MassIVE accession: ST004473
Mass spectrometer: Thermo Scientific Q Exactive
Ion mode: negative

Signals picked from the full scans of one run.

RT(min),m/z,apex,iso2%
12.79,315.081,5.8e5,-
12.79,231.024,5.0e5,-
12.79,227.794,3.6e5,-
12.79,808.119,2.9e5,-
12.79,337.063,2.5e5,-
12.80,209.042,3.1e5,-
12.80,261.987,2.1e5,-
12.80,141.071,2.0e5,-
12.80,147.043,1.9e5,-
12.81,228.049,7.1e5,-
12.81,123.947,3.2e5,-
12.81,125.946,2.5e5,-
12.81,88.040,3.5e5,-
12.82,103.059,2.1e5,-
12.83,126.905,2.5e5,-
12.83,245.971,3.3e5,-
12.84,145.977,2.1e5,-
12.84,146.101,5.6e5,-
12.84,123.946,4.0e5,-
12.84,133.063,2.7e5,-
12.86,173.057,4.0e5,-
12.87,123.858,3.9e5,-
12.87,125.854,3.0e5,-
12.87,132.965,2.9e5,-
12.87,98.025,2.5e5,-
12.87,140.963,2.0e5,-
12.88,328.059,5.0e5,-
12.88,118.010,2.4e5,-
12.89,123.946,3.7e5,-
12.89,125.945,2.8e5,-
12.90,133.063,3.1e5,-
12.90,141.070,1.9e5,-
12.91,126.905,2.8e5,-
12.91,74.025,5.6e5,-
12.91,148.033,4.0e5,-
12.92,440.133,1.3e6,-
12.92,145.991,2.2e5,-
12.92,179.038,9.6e5,-
12.92,123.859,3.6e5,-
12.92,118.011,3.5e5,-
12.92,125.855,2.8e5,-
12.92,191.056,2.6e5,-
12.92,328.080,2.1e5,-
12.93,370.128,4.5e5,-
12.93,236.953,2.5e5,-
12.93,245.067,2.5e5,-
12.93,304.061,9.1e5,-
12.93,367.057,3.8e5,-
12.93,294.013,2.8e5,-
12.94,115.004,1.4e6,-
12.94,225.004,8.2e5,-
12.94,203.056,7.9e5,-
12.94,87.009,7.8e5,-
12.94,123.946,3.9e5,-
12.94,96.991,3.7e5,-
12.94,382.551,3.4e5,-
12.94,279.035,2.3e5,-
12.94,563.124,4.4e5,-
12.94,217.072,4.2e5,-
12.94,118.092,3.6e5,-
12.94,235.992,3.5e5,-
12.94,125.944,2.8e5,-
12.94,96.931,2.8e5,-
12.94,103.040,2.5e5,-
12.94,325.035,2.0e5,-
12.94,141.070,1.9e5,-
12.95,236.988,1.5e6,-
12.95,219.051,3.5e5,-
12.95,115.921,2.4e5,-
12.95,299.025,2.4e5,-
12.95,74.025,6.1e5,-
12.95,126.905,2.8e5,-
12.96,194.906,1.3e6,-
12.96,305.045,4.5e5,-
12.96,337.035,2.6e5,-
12.96,314.966,2.5e5,-
12.96,195.906,2.1e5,-
12.96,96.930,1.1e6,-
12.96,260.058,9.7e5,-
12.96,404.044,7.4e5,13
12.96,118.010,3.6e5,-
12.96,123.858,3.5e5,-
12.96,132.965,2.9e5,-
12.96,125.854,2.8e5,-
12.96,259.062,2.3e5,-
12.96,96.998,2.3e5,-
12.96,138.971,2.0e5,-
12.97,74.025,6.7e5,-
12.97,415.067,2.1e5,-
12.98,402.029,1.6e6,6
12.98,252.915,5.8e5,-
12.98,344.006,2.1e5,-
12.98,120.055,1.9e5,-
12.98,238.000,2.8e5,-
12.98,303.036,2.4e5,-
12.98,628.057,2.3e5,-
12.99,72.009,3.6e5,-
13.00,88.988,7.5e5,-
13.00,704.043,2.1e5,-
13.00,216.910,1.4e6,-
13.00,302.534,1.2e6,-
13.00,97.959,1.0e6,-
13.00,144.078,9.4e5,-
13.00,102.056,7.8e5,-
13.00,195.927,3.7e5,-
13.00,176.917,2.5e5,-
13.00,79.957,2.0e5,-
13.01,196.885,9.6e5,-
13.01,178.963,8.9e5,-
13.01,259.840,8.4e5,-
13.01,118.942,8.2e5,-
13.01,241.994,3.9e5,-
13.01,293.019,3.9e5,-
13.03,160.062,1.5e6,-
13.03,174.937,1.4e6,-
13.03,96.924,6.5e5,-
13.03,535.037,3.9e5,-
13.03,99.926,3.7e5,-
13.03,118.093,3.6e5,-
13.03,143.916,2.9e5,-
13.03,133.064,2.4e5,-
13.06,96.930,1.1e6,-
13.06,260.058,5.2e5,-
13.06,144.067,3.4e5,-
13.06,390.056,2.8e5,-
13.09,129.019,1.4e6,-
13.09,236.988,9.4e5,-
13.09,87.009,8.5e5,-
13.09,200.054,7.2e5,-
13.09,189.041,7.2e5,-
13.09,85.030,4.8e5,-
13.09,353.078,4.1e5,-
13.09,123.858,3.8e5,-
13.09,118.011,3.8e5,-
13.09,125.855,2.9e5,-
13.09,272.089,2.7e5,-
13.09,132.966,2.3e5,-
13.09,140.964,2.1e5,-
13.09,235.992,2.1e5,-
13.09,265.011,1.9e5,-
13.12,613.141,1.3e6,-
13.12,135.895,8.5e5,-
13.12,157.014,4.1e5,-
13.12,247.094,3.7e5,-
13.12,132.900,3.4e5,-
13.12,145.006,2.8e5,-
13.12,566.124,2.8e5,-
13.12,137.892,2.7e5,-
13.12,299.025,2.3e5,-
13.15,127.051,1.0e6,-
13.15,227.065,6.2e5,-
13.15,432.559,5.9e5,-
13.15,587.030,4.6e5,-
13.15,115.921,4.6e5,-
13.15,571.068,3.5e5,-
13.15,189.052,3.4e5,-
13.15,117.929,2.7e5,-
13.15,146.059,1.9e5,-
13.17,252.486,7.3e5,-
13.17,505.979,6.0e5,-
13.17,123.947,3.7e5,-
13.17,167.044,2.9e5,-
13.17,125.945,2.8e5,-
13.17,447.091,2.7e5,-
13.17,165.019,2.4e5,-
13.17,141.071,2.1e5,-
13.20,354.062,1.5e6,-
13.20,145.118,2.6e5,-
13.20,145.008,2.5e5,-
13.20,118.011,2.2e5,-
13.23,236.953,4.1e5,-
13.23,343.091,2.9e5,-
13.23,378.098,2.6e5,-
13.23,156.028,2.5e5,-
13.23,208.058,2.3e5,-
13.23,261.073,2.2e5,-
13.26,146.966,7.4e5,-
13.26,235.954,3.8e5,-
13.26,248.072,3.8e5,-
13.26,195.906,2.7e5,-
13.26,610.114,2.5e5,-
13.26,278.001,2.5e5,-
13.31,171.007,1.3e6,-
13.31,174.016,5.0e5,-
13.31,123.859,3.1e5,-
13.31,261.062,2.3e5,-
13.31,125.856,2.3e5,-
13.34,338.067,1.4e6,-
13.34,289.010,1.2e6,-
13.34,323.029,7.4e5,-
13.34,110.985,7.1e5,-
13.34,296.052,5.2e5,-
13.34,78.959,4.2e5,-
13.34,313.974,2.4e5,-
13.34,601.009,2.0e5,-
13.37,333.060,8.4e5,-
13.37,535.085,7.0e5,-
13.37,205.035,6.5e5,-
13.37,186.038,3.9e5,-
13.37,166.975,3.2e5,-
